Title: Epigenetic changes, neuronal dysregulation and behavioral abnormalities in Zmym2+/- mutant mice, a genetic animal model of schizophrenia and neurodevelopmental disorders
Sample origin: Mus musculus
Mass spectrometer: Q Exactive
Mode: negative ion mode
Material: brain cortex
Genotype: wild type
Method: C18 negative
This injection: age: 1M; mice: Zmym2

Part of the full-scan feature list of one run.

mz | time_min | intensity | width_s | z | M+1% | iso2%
91.030 | 17.62 | 4.6e5 | 1 | - | - | -
213.089 | 17.62 | 4.4e5 | 1 | - | - | -
117.021 | 17.62 | 4.0e5 | 2 | - | - | -
147.068 | 17.62 | 3.7e5 | 2 | - | - | -
158.047 | 17.62 | 3.4e5 | 1 | - | - | -
121.052 | 17.62 | 3.3e5 | 2 | - | - | -
171.067 | 17.64 | 3.4e5 | 2 | - | - | -
137.892 | 17.66 | 4.7e5 | 2 | - | - | -
121.029 | 17.69 | 4.2e5 | 6 | - | - | -
145.052 | 17.69 | 2.1e6 | 2 | 1 | 8 | -
135.895 | 17.69 | 2.0e6 | 5 | - | - | -
130.041 | 17.69 | 2.0e6 | 1 | - | - | -
83.025 | 17.69 | 1.8e6 | 3 | 1 | 4 | -
157.052 | 17.69 | 1.6e6 | 1 | - | - | -
146.011 | 17.69 | 1.4e6 | 13 | - | - | -
172.063 | 17.69 | 1.3e6 | 2 | 1 | 9 | -
120.057 | 17.69 | 1.2e6 | 1 | - | - | -
110.008 | 17.69 | 1.1e6 | 5 | - | - | -
171.067 | 17.69 | 1.0e6 | 1 | - | - | -
90.009 | 17.69 | 9.5e5 | 2 | - | - | -
213.089 | 17.69 | 9.2e5 | 1 | - | - | -
116.025 | 17.69 | 8.8e5 | 1 | - | - | -
132.057 | 17.69 | 8.5e5 | 1 | - | - | -
132.900 | 17.69 | 8.0e5 | 12 | - | - | -
118.041 | 17.69 | 7.3e5 | 2 | - | - | -
92.025 | 17.69 | 7.3e5 | 1 | - | - | -
186.078 | 17.69 | 7.2e5 | 1 | - | - | -
91.030 | 17.69 | 6.4e5 | 2 | - | - | -
137.892 | 17.69 | 5.9e5 | 6 | - | - | -
155.036 | 17.69 | 5.9e5 | 1 | - | - | -
159.067 | 17.69 | 5.8e5 | 2 | - | - | -
147.068 | 17.69 | 5.5e5 | 2 | - | - | -
225.089 | 17.69 | 5.3e5 | 1 | - | - | -
139.015 | 17.69 | 4.8e5 | 10 | - | - | -
196.063 | 17.69 | 4.1e5 | 1 | - | - | -
158.047 | 17.69 | 4.0e5 | 1 | - | - | -
184.062 | 17.69 | 3.9e5 | 1 | - | - | -
198.078 | 17.69 | 3.8e5 | 2 | - | - | -
237.089 | 17.69 | 3.7e5 | 2 | - | - | -
156.012 | 17.69 | 3.6e5 | 3 | - | - | -
117.021 | 17.69 | 3.5e5 | 2 | - | - | -
144.057 | 17.69 | 3.5e5 | 2 | - | - | -
211.073 | 17.69 | 3.4e5 | 1 | - | - | -
143.036 | 17.69 | 3.4e5 | 1 | - | - | -
252.100 | 17.69 | 3.3e5 | 1 | - | - | -
200.094 | 17.69 | 3.1e5 | 1 | - | - | -
210.078 | 17.69 | 3.1e5 | 1 | - | - | -
182.047 | 17.69 | 3.0e5 | 1 | - | - | -
311.295 | 17.70 | 1.3e6 | 7 | 1 | 26 | 3
626.518 | 17.70 | 4.7e5 | 18 | - | - | -
214.070 | 17.72 | 3.0e5 | 3 | - | - | -
107.036 | 17.73 | 8.9e5 | 1 | - | - | -
135.895 | 17.76 | 8.3e5 | 2 | 1 | 8 | -
121.029 | 17.77 | 4.6e5 | 9 | - | - | -
146.011 | 17.79 | 1.1e6 | 2 | - | - | -
337.311 | 17.79 | 7.9e5 | 7 | 1 | 29 | -
137.892 | 17.79 | 4.1e5 | 22 | - | - | -
107.036 | 17.80 | 1.8e6 | 1 | - | - | -
131.036 | 17.80 | 1.6e6 | 1 | - | - | -
145.052 | 17.80 | 9.5e5 | 1 | - | - | -
83.025 | 17.80 | 7.0e5 | 1 | - | - | -
133.052 | 17.80 | 5.8e5 | 1 | - | - | -
130.041 | 17.80 | 5.2e5 | 1 | - | - | -
90.009 | 17.80 | 4.6e5 | 1 | - | - | -
172.063 | 17.80 | 4.1e5 | 1 | - | - | -
120.057 | 17.80 | 3.8e5 | 1 | - | - | -
157.052 | 17.80 | 3.8e5 | 1 | - | - | -
92.025 | 17.80 | 3.3e5 | 1 | - | - | -
118.041 | 17.80 | 3.1e5 | 1 | - | - | -
91.030 | 17.80 | 2.9e5 | 1 | - | - | -
107.036 | 17.80 | 1.4e6 | 1 | - | - | -
107.036 | 17.83 | 1.9e6 | 1 | - | - | -
145.052 | 17.83 | 1.2e6 | 1 | - | - | -
135.895 | 17.83 | 1.1e6 | 2 | - | - | -
107.044 | 17.83 | 8.8e5 | 1 | - | - | -
130.041 | 17.83 | 6.2e5 | 2 | - | - | -
118.041 | 17.83 | 3.8e5 | 1 | - | - | -
116.025 | 17.83 | 3.8e5 | 1 | - | - | -
107.036 | 17.85 | 9.7e5 | 1 | - | - | -
134.000 | 17.86 | 1.4e6 | 1 | - | - | -
133.999 | 17.88 | 1.7e6 | 3 | - | - | -
135.895 | 17.88 | 1.1e6 | 2 | 1 | 7 | -
141.017 | 17.88 | 3.6e5 | 18 | - | - | -
83.025 | 17.88 | 1.1e6 | 2 | 1 | 2 | -
157.052 | 17.88 | 7.2e5 | 2 | - | - | -
172.063 | 17.88 | 6.6e5 | 2 | 1 | 10 | -
120.057 | 17.88 | 6.3e5 | 2 | - | - | -
171.067 | 17.88 | 4.3e5 | 2 | - | - | -
213.089 | 17.88 | 3.9e5 | 2 | - | - | -
121.052 | 17.88 | 3.6e5 | 2 | - | - | -
159.067 | 17.88 | 3.0e5 | 2 | - | - | -
107.036 | 17.89 | 2.6e6 | 1 | 1 | 4 | 7
131.036 | 17.89 | 2.5e6 | 2 | 1 | 6 | -
145.052 | 17.89 | 1.7e6 | 1 | - | - | -
130.041 | 17.89 | 9.9e5 | 2 | 1 | 9 | 14
146.011 | 17.89 | 9.6e5 | 6 | - | - | -
133.052 | 17.89 | 8.3e5 | 1 | - | - | -
90.009 | 17.89 | 7.6e5 | 1 | - | - | -
91.030 | 17.89 | 6.2e5 | 1 | - | - | -
92.025 | 17.89 | 5.5e5 | 2 | - | - | -
149.988 | 17.89 | 5.5e5 | 6 | - | - | -
132.057 | 17.89 | 5.4e5 | 2 | - | - | -
118.041 | 17.89 | 5.3e5 | 1 | - | - | -
116.025 | 17.89 | 5.2e5 | 1 | - | - | -
186.078 | 17.89 | 4.5e5 | 2 | - | - | -
147.068 | 17.89 | 4.0e5 | 2 | - | - | -
198.078 | 17.89 | 2.9e5 | 2 | - | - | -
90.009 | 17.90 | 6.0e5 | 1 | - | - | -
131.036 | 17.92 | 1.7e6 | 2 | - | - | -
130.041 | 17.92 | 6.9e5 | 2 | - | - | -
157.052 | 17.92 | 4.7e5 | 2 | - | - | -
172.063 | 17.92 | 3.7e5 | 2 | - | - | -
171.067 | 17.92 | 3.0e5 | 2 | - | - | -
149.988 | 17.93 | 5.1e5 | 6 | - | - | -
134.000 | 17.95 | 1.8e6 | 2 | - | - | -
146.011 | 17.95 | 1.1e6 | 5 | - | - | -
149.988 | 17.95 | 8.1e5 | 6 | - | - | -
150.991 | 17.96 | 1.1e6 | 7 | - | - | -
133.999 | 17.97 | 2.1e6 | 1 | - | - | -
110.008 | 17.97 | 1.0e6 | 14 | - | - | -
89.024 | 17.97 | 6.2e5 | 20 | - | - | -
141.017 | 17.97 | 5.8e5 | 9 | - | - | -
121.029 | 17.97 | 5.7e5 | 13 | - | - | -
131.036 | 17.99 | 9.9e5 | 1 | - | - | -
130.041 | 17.99 | 3.6e5 | 1 | - | - | -
134.000 | 18.00 | 2.0e6 | 2 | - | - | -
135.895 | 18.00 | 1.2e6 | 8 | 1 | 7 | -
146.011 | 18.00 | 1.1e6 | 2 | - | - | -
149.989 | 18.00 | 9.4e5 | 2 | - | - | -
132.900 | 18.00 | 6.4e5 | 9 | - | - | -
145.052 | 18.00 | 4.8e5 | 1 | - | - | -
133.052 | 18.00 | 3.9e5 | 1 | - | - | -
133.999 | 18.03 | 1.8e6 | 2 | - | - | -
132.900 | 18.05 | 5.4e5 | 31 | - | - | -
107.036 | 18.06 | 1.9e6 | 1 | 1 | 7 | 10
107.044 | 18.06 | 9.2e5 | 2 | - | - | -
130.041 | 18.06 | 6.8e5 | 1 | 1 | 13 | 21
156.012 | 18.06 | 4.1e5 | 5 | - | - | -
133.999 | 18.07 | 2.0e6 | 4 | - | - | -
146.011 | 18.07 | 1.2e6 | 5 | - | - | -
83.025 | 18.07 | 1.1e6 | 2 | - | - | -
150.991 | 18.07 | 1.1e6 | 9 | - | - | -
135.895 | 18.07 | 1.0e6 | 4 | - | - | -
110.008 | 18.07 | 8.5e5 | 5 | - | - | -
120.057 | 18.07 | 7.1e5 | 1 | - | - | -
157.052 | 18.07 | 7.1e5 | 1 | - | - | -
133.052 | 18.07 | 7.0e5 | 2 | - | - | -
132.057 | 18.07 | 5.1e5 | 2 | - | - | -
92.025 | 18.07 | 4.7e5 | 2 | - | - | -
186.078 | 18.07 | 4.0e5 | 1 | - | - | -
171.067 | 18.07 | 4.0e5 | 1 | - | - | -
213.089 | 18.07 | 3.6e5 | 1 | - | - | -
121.052 | 18.07 | 3.2e5 | 2 | - | - | -
145.052 | 18.07 | 1.7e6 | 1 | 1 | 7 | -
172.063 | 18.07 | 7.7e5 | 1 | - | - | -
90.010 | 18.07 | 7.6e5 | 2 | - | - | -
118.041 | 18.07 | 5.6e5 | 2 | - | - | -
116.025 | 18.07 | 4.7e5 | 2 | - | - | -
147.068 | 18.07 | 4.6e5 | 2 | - | - | -
91.030 | 18.07 | 4.4e5 | 2 | - | - | -
158.047 | 18.07 | 3.5e5 | 1 | - | - | -
107.036 | 18.09 | 2.3e6 | 1 | - | - | -
131.036 | 18.09 | 1.7e6 | 1 | - | - | -
145.052 | 18.09 | 1.3e6 | 1 | - | - | -
172.063 | 18.09 | 5.0e5 | 1 | - | - | -
110.008 | 18.11 | 6.2e5 | 1 | - | - | -
145.052 | 18.11 | 3.7e5 | 2 | - | - | -
133.999 | 18.13 | 1.7e6 | 2 | - | - | -
146.011 | 18.13 | 1.1e6 | 5 | - | - | -
110.008 | 18.13 | 7.8e5 | 2 | - | - | -
131.036 | 18.15 | 1.4e6 | 1 | - | - | -
157.052 | 18.15 | 5.1e5 | 1 | - | - | -
120.057 | 18.15 | 4.1e5 | 1 | - | - | -
171.067 | 18.15 | 3.6e5 | 1 | - | - | -
213.089 | 18.15 | 3.1e5 | 1 | - | - | -
132.057 | 18.19 | 4.9e5 | 1 | - | - | -
157.052 | 18.19 | 3.9e5 | 1 | - | - | -
121.052 | 18.19 | 3.4e5 | 1 | - | - | -
83.025 | 18.20 | 5.4e5 | 2 | - | - | -
107.036 | 18.20 | 1.2e6 | 1 | - | - | -
130.041 | 18.20 | 6.1e5 | 1 | - | - | -
83.025 | 18.22 | 8.6e5 | 3 | - | - | -
146.011 | 18.23 | 8.4e5 | 3 | - | - | -
107.036 | 18.24 | 2.6e6 | 1 | 1 | 4 | -
131.036 | 18.24 | 2.6e6 | 1 | 1 | 5 | 1
90.009 | 18.24 | 8.5e5 | 1 | - | - | -
157.052 | 18.24 | 7.4e5 | 2 | - | - | -
133.052 | 18.24 | 6.8e5 | 2 | - | - | -
118.041 | 18.24 | 5.2e5 | 2 | - | - | -
92.025 | 18.24 | 5.0e5 | 1 | - | - | -
116.025 | 18.24 | 4.9e5 | 1 | - | - | -
91.030 | 18.24 | 4.5e5 | 2 | - | - | -
213.089 | 18.24 | 3.4e5 | 3 | - | - | -
171.067 | 18.24 | 3.3e5 | 4 | - | - | -
145.052 | 18.24 | 1.5e6 | 2 | 1 | 7 | -
172.063 | 18.24 | 6.3e5 | 2 | - | - | -
159.067 | 18.24 | 3.4e5 | 2 | - | - | -
147.068 | 18.24 | 3.0e5 | 2 | - | - | -
134.000 | 18.24 | 1.9e6 | 9 | - | - | -
150.991 | 18.24 | 1.0e6 | 9 | - | - | -
